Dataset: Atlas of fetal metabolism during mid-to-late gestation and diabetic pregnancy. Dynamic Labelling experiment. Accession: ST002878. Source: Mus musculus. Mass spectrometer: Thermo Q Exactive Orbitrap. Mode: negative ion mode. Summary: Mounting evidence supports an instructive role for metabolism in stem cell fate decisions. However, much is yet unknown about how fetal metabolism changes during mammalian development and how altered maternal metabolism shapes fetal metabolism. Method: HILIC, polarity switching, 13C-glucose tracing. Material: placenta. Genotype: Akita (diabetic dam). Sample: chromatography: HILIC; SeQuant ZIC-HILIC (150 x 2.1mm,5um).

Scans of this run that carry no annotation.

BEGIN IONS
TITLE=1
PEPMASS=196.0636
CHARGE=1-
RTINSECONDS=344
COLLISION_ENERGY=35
196.0634 100
160.8405 18
79.9557 16
152.0373 7
78.9574 4
80.9634 2
194.0485 2
69.9550 2
END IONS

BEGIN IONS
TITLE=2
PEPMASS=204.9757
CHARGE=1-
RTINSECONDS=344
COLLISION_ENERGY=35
166.0118 100
96.0188 69
176.9806 20
123.0060 11
124.0137 11
204.9755 10
56.9944 9
69.0079 9
142.0241 8
59.9837 3
131.0446 3
END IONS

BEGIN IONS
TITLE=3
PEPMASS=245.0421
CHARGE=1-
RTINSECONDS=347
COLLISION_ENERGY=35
152.9943 100
171.0050 52
245.0422 44
78.9575 42
166.0527 3
96.9681 3
END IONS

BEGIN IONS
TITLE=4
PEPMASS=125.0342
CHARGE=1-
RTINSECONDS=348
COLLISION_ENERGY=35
81.0444 100
125.0341 70
96.9917 49
65.9971 29
116.0913 26
END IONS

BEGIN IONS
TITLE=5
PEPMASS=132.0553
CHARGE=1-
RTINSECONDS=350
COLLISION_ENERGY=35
106.0394 100
107.0234 81
115.9190 67
65.0131 54
68.9941 46
91.0291 45
103.0021 42
END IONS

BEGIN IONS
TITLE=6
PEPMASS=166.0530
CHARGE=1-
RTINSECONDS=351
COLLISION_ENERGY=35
166.0529 100
79.9558 39
80.9637 3
124.0136 2
68.9943 1
END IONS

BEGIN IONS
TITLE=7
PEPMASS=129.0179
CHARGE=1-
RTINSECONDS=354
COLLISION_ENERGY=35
67.0174 100
58.9924 66
68.9943 47
85.0279 36
57.0332 29
129.0176 17
71.0123 11
83.0123 7
65.0130 7
111.0439 5
99.0068 5
111.0068 4
87.0441 3
END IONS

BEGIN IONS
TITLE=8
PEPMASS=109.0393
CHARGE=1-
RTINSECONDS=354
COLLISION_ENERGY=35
83.0123 100
68.0125 16
78.3618 13
52.6391 11
63.1986 10
57.6711 9
54.7702 9
END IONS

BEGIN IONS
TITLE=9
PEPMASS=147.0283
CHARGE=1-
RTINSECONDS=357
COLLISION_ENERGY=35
147.0280 100
59.0123 72
87.0074 69
71.0122 64
75.0071 59
85.0280 35
129.0176 33
72.9915 33
99.0074 31
106.0395 29
111.0073 28
89.0228 26
57.0332 20
65.0131 19
117.0292 19
105.0443 18
END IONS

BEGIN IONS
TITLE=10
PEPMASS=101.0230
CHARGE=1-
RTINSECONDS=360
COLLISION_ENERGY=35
59.0124 100
55.2474 85
63.5955 79
59.5364 77
END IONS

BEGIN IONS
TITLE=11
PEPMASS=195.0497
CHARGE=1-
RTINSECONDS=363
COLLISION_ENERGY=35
75.0072 100
195.0495 75
177.0389 25
89.0228 19
129.0177 16
87.0072 11
59.0124 9
71.0123 8
72.9916 7
85.0279 7
99.0074 4
159.0283 4
141.0180 4
111.0071 3
101.0229 3
END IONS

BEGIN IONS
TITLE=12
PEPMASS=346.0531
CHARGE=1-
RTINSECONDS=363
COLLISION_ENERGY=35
87.0072 100
100.0388 78
78.9574 4
184.9848 4
101.0229 3
208.0014 3
END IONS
